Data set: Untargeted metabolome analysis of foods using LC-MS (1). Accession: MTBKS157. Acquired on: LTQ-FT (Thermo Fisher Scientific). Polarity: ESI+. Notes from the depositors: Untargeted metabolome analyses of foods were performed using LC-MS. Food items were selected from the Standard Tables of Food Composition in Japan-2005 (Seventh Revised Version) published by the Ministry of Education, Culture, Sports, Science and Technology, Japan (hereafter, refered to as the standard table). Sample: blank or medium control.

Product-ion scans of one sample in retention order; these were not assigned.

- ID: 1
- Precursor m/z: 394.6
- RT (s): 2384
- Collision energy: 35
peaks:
pk 349.4 1000
pk 377.3 864
pk 334.9 382
pk 312.8 263
pk 358.0 208
pk 371.7 187
pk 282.0 153
pk 263.3 151
pk 376.3 149
pk 142.8 113
pk 353.5 112

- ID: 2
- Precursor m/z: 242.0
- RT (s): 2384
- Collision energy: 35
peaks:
pk 201.0 1000
pk 223.9 229
pk 229.7 64

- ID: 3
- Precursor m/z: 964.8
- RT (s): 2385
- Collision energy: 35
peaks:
pk 922.4 1000
pk 499.6 446
pk 438.9 384
pk 767.1 285
pk 573.9 196

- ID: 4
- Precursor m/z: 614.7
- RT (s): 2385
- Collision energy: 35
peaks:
pk 595.8 1000
pk 526.0 472
pk 571.6 303
pk 578.9 286
pk 584.6 215

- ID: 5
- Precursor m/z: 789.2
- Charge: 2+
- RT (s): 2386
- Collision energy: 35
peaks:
pk 722.6 1000
pk 748.0 1000
pk 726.3 608
pk 1047.3 585
pk 384.1 471
pk 950.7 378
pk 1430.0 348
pk 752.9 340
pk 770.7 242
pk 762.6 228
pk 769.1 204
pk 313.2 178
pk 235.9 129

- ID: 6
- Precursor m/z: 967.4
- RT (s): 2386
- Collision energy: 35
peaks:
pk 841.2 1000
pk 302.8 398
pk 864.4 331
pk 964.5 265

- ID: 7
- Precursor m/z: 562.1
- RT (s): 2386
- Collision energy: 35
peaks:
pk 367.2 1000
pk 474.1 215

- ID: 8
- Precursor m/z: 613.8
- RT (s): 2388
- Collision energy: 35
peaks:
pk 577.2 1000
pk 591.5 820
pk 501.9 793
pk 583.7 430
pk 536.8 399
pk 508.0 392
pk 571.8 299
pk 596.5 239
pk 365.4 206
pk 366.9 185
pk 602.1 151
pk 526.9 127

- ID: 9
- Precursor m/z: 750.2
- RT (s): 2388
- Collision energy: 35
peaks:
pk 745.5 1000

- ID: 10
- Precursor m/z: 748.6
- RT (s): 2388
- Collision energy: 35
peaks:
pk 703.1 1000
pk 709.3 926
pk 639.7 540
pk 726.4 486
pk 730.0 441
pk 731.1 350
pk 365.7 126
pk 648.9 123

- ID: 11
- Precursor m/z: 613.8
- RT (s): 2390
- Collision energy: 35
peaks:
pk 581.5 1000
pk 602.0 829
pk 467.0 564
pk 530.2 534
pk 595.6 471
pk 523.2 464
pk 198.7 456
pk 497.3 411
pk 572.2 190

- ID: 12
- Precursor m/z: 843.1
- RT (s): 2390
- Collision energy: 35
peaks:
pk 798.4 1000
pk 670.1 669
pk 456.8 404
pk 510.7 387
pk 590.9 326
pk 824.6 296

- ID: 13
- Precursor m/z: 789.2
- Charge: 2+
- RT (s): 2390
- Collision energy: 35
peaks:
pk 779.3 1000
pk 844.7 737
pk 1179.3 642
pk 758.4 521
pk 826.4 377
pk 752.5 350
pk 1373.2 281
pk 1402.1 229
pk 926.3 207
pk 770.4 185
pk 658.4 127

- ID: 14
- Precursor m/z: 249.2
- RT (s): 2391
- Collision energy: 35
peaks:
pk 173.0 1000
pk 114.7 369
pk 230.9 100
pk 231.6 97
pk 158.8 87
pk 247.2 82
pk 217.9 72
pk 175.1 53

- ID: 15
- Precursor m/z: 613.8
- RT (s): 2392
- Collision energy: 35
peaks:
pk 595.6 1000
pk 586.7 450
pk 485.1 447
pk 532.8 338
pk 488.6 219
pk 269.9 140
pk 522.0 133
pk 440.2 120
pk 200.1 55

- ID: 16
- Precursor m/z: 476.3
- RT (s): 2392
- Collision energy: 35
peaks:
pk 459.3 1000
pk 458.3 68

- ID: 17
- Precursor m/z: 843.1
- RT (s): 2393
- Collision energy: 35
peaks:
pk 417.1 1000
pk 752.9 911
pk 829.6 678
pk 811.6 548
pk 419.5 471
pk 631.1 427
pk 819.9 395
pk 534.8 377
pk 321.6 254
pk 836.7 217

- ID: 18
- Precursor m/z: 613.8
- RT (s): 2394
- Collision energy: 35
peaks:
pk 575.6 1000
pk 578.3 731
pk 480.3 691
pk 525.4 570
pk 577.5 445
pk 488.0 392
pk 589.4 390
pk 596.2 353
pk 559.1 352
pk 330.8 321
pk 338.3 296
pk 567.0 280
pk 468.9 273
pk 560.0 173
pk 356.1 134
pk 277.1 110

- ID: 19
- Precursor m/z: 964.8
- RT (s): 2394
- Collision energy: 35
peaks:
pk 918.7 1000
pk 484.7 467
pk 838.4 466
pk 873.9 358
pk 789.5 302
pk 655.2 171
pk 522.3 164
pk 910.0 147

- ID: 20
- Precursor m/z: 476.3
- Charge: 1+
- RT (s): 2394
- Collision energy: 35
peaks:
pk 459.3 1000
pk 458.7 156

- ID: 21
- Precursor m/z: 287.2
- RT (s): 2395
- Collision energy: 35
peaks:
pk 269.0 1000
pk 245.7 331
pk 225.0 302
pk 222.9 233
pk 241.3 197
pk 199.0 187
pk 244.7 173
pk 270.1 158
pk 147.0 129
pk 163.2 122
pk 169.4 116
pk 157.1 107
pk 128.8 93
pk 167.3 71
pk 213.2 71
pk 271.0 55
pk 251.0 54

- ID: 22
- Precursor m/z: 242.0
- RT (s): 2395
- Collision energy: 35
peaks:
pk 200.9 1000
pk 224.2 143
pk 138.3 62
pk 219.1 50
pk 155.2 46
pk 206.4 41
pk 209.2 40

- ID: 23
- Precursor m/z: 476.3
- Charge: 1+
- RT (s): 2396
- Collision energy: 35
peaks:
pk 459.2 1000

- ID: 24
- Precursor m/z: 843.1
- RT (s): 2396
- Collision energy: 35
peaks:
pk 729.8 1000
pk 429.4 545
pk 825.9 411

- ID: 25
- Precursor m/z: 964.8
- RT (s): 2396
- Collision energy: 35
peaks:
pk 885.5 1000
pk 902.0 854
pk 958.9 767
pk 945.8 631
pk 724.7 619
pk 826.1 616
pk 856.5 513
pk 291.8 433
pk 605.7 419

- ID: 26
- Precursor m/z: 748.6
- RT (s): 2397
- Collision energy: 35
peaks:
pk 713.1 1000
pk 620.8 773
pk 517.7 757
pk 325.0 414
pk 202.0 320

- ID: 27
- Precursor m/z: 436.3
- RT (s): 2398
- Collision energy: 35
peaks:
pk 391.1 1000
pk 419.2 261
pk 355.1 134
pk 400.1 109
pk 351.5 100
pk 315.1 91
pk 428.2 90
pk 373.4 65
pk 383.3 45

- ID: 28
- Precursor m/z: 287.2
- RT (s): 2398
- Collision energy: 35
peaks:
pk 241.2 1000
pk 287.2 711
pk 269.3 602
pk 160.9 405
pk 216.5 364
pk 199.1 331
pk 144.9 286
pk 213.0 264
pk 224.9 253
pk 135.0 234
pk 229.4 207
pk 245.3 185
pk 96.8 180
pk 177.2 176
pk 259.1 125
pk 129.8 113

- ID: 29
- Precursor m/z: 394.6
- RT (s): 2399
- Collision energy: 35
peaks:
pk 377.1 1000
pk 382.9 758
pk 389.0 602
pk 259.3 595
pk 376.2 438
pk 348.1 304
pk 349.3 292
pk 301.0 276
pk 353.3 219
pk 275.1 202
pk 307.4 176
pk 378.2 172
pk 322.8 153
pk 198.9 120
pk 265.4 111
pk 343.4 103
pk 227.3 77

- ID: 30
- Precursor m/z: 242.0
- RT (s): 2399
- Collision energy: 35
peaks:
pk 201.0 1000
pk 218.9 150
pk 70.9 120
pk 211.1 114
pk 205.4 97
pk 221.4 82
pk 224.2 74
pk 160.0 46

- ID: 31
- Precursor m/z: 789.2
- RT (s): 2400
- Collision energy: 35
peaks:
pk 742.8 1000
pk 789.6 941
pk 482.0 833
pk 748.1 819

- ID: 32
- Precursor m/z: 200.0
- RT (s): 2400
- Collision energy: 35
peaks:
pk 158.9 1000
pk 182.0 75
pk 157.6 54

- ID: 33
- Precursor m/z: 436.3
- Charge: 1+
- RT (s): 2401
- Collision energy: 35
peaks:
pk 391.0 1000
pk 423.8 96
pk 419.1 84
pk 319.1 62
pk 315.0 47
pk 259.0 47
pk 289.5 42

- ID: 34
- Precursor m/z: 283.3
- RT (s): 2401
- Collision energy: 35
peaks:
pk 265.2 1000
pk 247.3 460
pk 241.7 178
pk 195.1 111
pk 255.4 99
pk 213.3 77
pk 207.1 64
pk 274.5 59
pk 271.3 57
pk 135.1 57
pk 128.9 51
pk 239.2 50
pk 109.3 48
pk 157.0 47
pk 233.3 45
pk 227.0 40

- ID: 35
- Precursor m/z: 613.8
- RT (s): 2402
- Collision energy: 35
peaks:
pk 514.0 1000
pk 576.0 659
pk 595.1 518
pk 499.3 389
pk 377.4 224

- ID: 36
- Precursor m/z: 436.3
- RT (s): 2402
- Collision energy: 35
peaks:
pk 391.1 1000
pk 419.3 187
pk 399.7 49
pk 408.5 44
pk 302.3 44
pk 373.1 42
pk 389.9 40

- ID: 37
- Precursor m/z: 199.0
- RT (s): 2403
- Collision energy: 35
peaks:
pk 157.9 1000
pk 181.1 531
pk 121.0 418
pk 127.7 228
pk 122.8 199
pk 97.0 194
pk 107.0 192
pk 180.3 191
pk 83.0 190
pk 126.1 156
pk 96.2 155
pk 80.9 139
pk 67.0 114
pk 141.9 112
pk 109.1 98
pk 155.0 93
pk 171.3 89
pk 110.9 83
pk 114.2 83
pk 163.2 77
pk 182.2 68
pk 137.2 56

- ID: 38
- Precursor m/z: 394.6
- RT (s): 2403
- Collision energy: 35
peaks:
pk 377.2 1000
pk 264.4 741
pk 149.2 678
pk 185.0 303
pk 249.0 284
pk 353.0 244
pk 291.7 149
pk 167.1 135

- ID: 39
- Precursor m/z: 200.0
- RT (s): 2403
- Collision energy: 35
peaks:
pk 158.9 1000

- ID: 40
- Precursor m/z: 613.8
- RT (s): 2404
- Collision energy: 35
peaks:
pk 595.5 1000
pk 568.0 484
pk 571.8 350

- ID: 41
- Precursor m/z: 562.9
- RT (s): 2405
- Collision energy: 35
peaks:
pk 544.0 1000
pk 145.6 987
pk 513.5 583
pk 545.8 568
pk 507.9 548
pk 456.2 523
pk 522.0 467
pk 507.2 420
pk 370.9 325
pk 524.8 304

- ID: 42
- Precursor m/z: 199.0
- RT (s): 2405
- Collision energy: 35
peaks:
pk 158.0 1000
pk 180.8 412
pk 82.9 263
pk 96.0 248
pk 96.9 238
pk 163.2 235
pk 92.9 222
pk 121.1 160
pk 114.1 131
pk 139.4 117
pk 101.9 101
pk 108.8 84
pk 128.0 83
pk 171.3 72
pk 82.1 69
pk 156.0 67
pk 138.2 63
pk 78.9 61
pk 111.0 59
pk 85.9 53
pk 129.3 50
pk 107.0 50

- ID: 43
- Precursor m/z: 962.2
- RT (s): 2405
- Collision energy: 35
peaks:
pk 923.0 1000
pk 929.9 398
pk 943.2 289
pk 743.5 205
pk 944.8 192

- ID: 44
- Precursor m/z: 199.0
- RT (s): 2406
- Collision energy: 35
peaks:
pk 157.9 1000
pk 181.1 528
pk 97.0 382
pk 83.0 349
pk 95.0 288
pk 180.1 227
pk 107.1 215
pk 121.0 208
pk 139.0 201
pk 80.9 167
pk 97.9 161
pk 163.2 161
pk 114.0 144
pk 99.0 138
pk 109.0 129
pk 125.1 126
pk 111.0 110
pk 83.9 107
pk 100.0 96
pk 129.1 93
pk 92.9 92
pk 105.0 92

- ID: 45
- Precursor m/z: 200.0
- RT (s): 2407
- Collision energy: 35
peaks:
pk 158.9 1000

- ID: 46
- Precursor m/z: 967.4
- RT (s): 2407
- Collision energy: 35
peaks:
pk 949.6 1000
pk 948.6 338

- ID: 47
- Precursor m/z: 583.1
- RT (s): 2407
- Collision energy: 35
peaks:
pk 526.6 1000
pk 521.0 877
pk 550.1 602
pk 555.1 406
pk 544.7 396
pk 573.6 291
pk 562.8 252
pk 487.3 193
pk 384.3 185
pk 381.9 165
pk 542.1 131
pk 469.3 130
pk 529.7 130
pk 513.8 110
pk 313.3 106
pk 524.0 97
pk 463.0 95
pk 537.1 72
pk 519.6 65
pk 237.3 63
pk 433.4 60
pk 438.1 53

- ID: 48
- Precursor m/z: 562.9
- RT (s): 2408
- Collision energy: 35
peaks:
pk 526.8 1000
pk 323.0 544
pk 545.9 391

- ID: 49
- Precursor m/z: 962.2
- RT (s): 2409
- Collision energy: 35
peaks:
pk 304.7 1000
pk 944.7 731
pk 801.1 646

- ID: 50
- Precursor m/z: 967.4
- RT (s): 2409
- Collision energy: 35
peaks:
pk 696.9 1000
pk 948.7 824
pk 946.5 360
pk 813.2 239

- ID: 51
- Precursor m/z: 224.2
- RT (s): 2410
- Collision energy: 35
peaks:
pk 182.9 1000
pk 207.1 733
pk 188.1 43
pk 193.0 42
pk 206.1 41

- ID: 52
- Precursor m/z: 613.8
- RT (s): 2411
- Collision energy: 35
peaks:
pk 595.0 1000
pk 374.0 352
pk 569.0 316

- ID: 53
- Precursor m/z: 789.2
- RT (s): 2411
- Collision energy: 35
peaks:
pk 406.4 1000
pk 771.6 703
pk 750.5 247

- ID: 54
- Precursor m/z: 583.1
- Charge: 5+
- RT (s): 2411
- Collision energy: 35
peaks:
pk 1992.3 1000
pk 1957.8 426
pk 1989.9 379
pk 1960.3 365
pk 1975.7 320
pk 1982.2 201
pk 1987.3 130
pk 1974.9 119
pk 1916.4 110
pk 1786.1 101
pk 1985.2 81
pk 1999.5 81
pk 1820.2 75
pk 1991.0 72
pk 1973.8 70
pk 1913.4 69
pk 1984.6 68
pk 1950.2 62
pk 1938.9 55
pk 1941.6 48
pk 1978.6 45
pk 1854.5 41

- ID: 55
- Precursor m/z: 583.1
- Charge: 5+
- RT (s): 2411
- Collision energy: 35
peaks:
pk 1973.8 1000
pk 1924.3 470
pk 1962.4 276
pk 1984.6 255
pk 1963.2 240
pk 1865.2 166
pk 1990.9 158
pk 1971.6 139
pk 1915.9 130
pk 1981.2 83
pk 1953.4 80
pk 1966.3 78
pk 1989.3 55
pk 1838.4 52
pk 1993.9 45
pk 1983.1 45
pk 1957.7 45
pk 1894.3 44
pk 1987.2 43
pk 1996.5 41

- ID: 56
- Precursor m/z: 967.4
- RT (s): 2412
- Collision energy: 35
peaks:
pk 863.4 1000
pk 877.0 72

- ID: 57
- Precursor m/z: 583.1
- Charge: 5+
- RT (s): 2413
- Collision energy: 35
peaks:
pk 1963.1 1000
pk 1924.5 897
pk 1962.2 655
pk 1929.6 606
pk 1981.0 589
pk 1975.2 553
pk 1925.1 509
pk 1957.6 450
pk 1894.7 432
pk 1916.1 365
pk 1888.6 310
pk 1992.3 280
pk 1794.1 249
pk 1809.5 237
pk 1906.8 221
pk 1995.9 221
pk 1994.8 218
pk 650.8 211
pk 1941.9 210
pk 1866.2 207
pk 1905.4 204
pk 1923.2 199

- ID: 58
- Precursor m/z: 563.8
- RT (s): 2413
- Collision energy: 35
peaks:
pk 487.3 1000
pk 522.4 715
pk 539.2 642
pk 411.0 624
pk 542.2 555
pk 545.3 552
pk 364.4 423
pk 517.8 294
pk 490.2 207
pk 330.4 172
pk 301.1 155

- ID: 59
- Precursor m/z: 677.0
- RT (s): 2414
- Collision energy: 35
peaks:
pk 661.9 1000
pk 651.7 878
pk 620.9 558
pk 657.9 347
pk 602.2 332
pk 618.5 153

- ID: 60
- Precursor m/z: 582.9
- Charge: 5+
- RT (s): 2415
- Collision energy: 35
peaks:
pk 1975.6 1000
pk 1945.6 522
pk 1879.1 479
pk 1979.0 247
pk 1992.9 242
pk 1898.8 238
pk 1943.9 216
pk 1968.2 191
pk 1972.3 188
pk 1993.8 181
pk 1977.1 179
pk 1987.3 174
pk 1981.7 163
pk 1988.8 160
pk 1966.1 146
pk 1962.0 131
pk 1948.7 128
pk 1973.2 126
pk 1970.7 122
pk 1984.9 119
pk 1913.0 103
pk 1980.9 100

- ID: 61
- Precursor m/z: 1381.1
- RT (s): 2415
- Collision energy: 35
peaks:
pk 630.5 1000

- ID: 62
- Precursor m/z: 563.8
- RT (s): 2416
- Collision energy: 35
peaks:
pk 488.1 1000
pk 417.2 537
pk 473.9 511
pk 454.2 258

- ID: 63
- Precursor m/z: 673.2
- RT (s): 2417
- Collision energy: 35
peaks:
pk 628.2 1000
pk 577.9 977
pk 636.8 268
pk 558.2 199
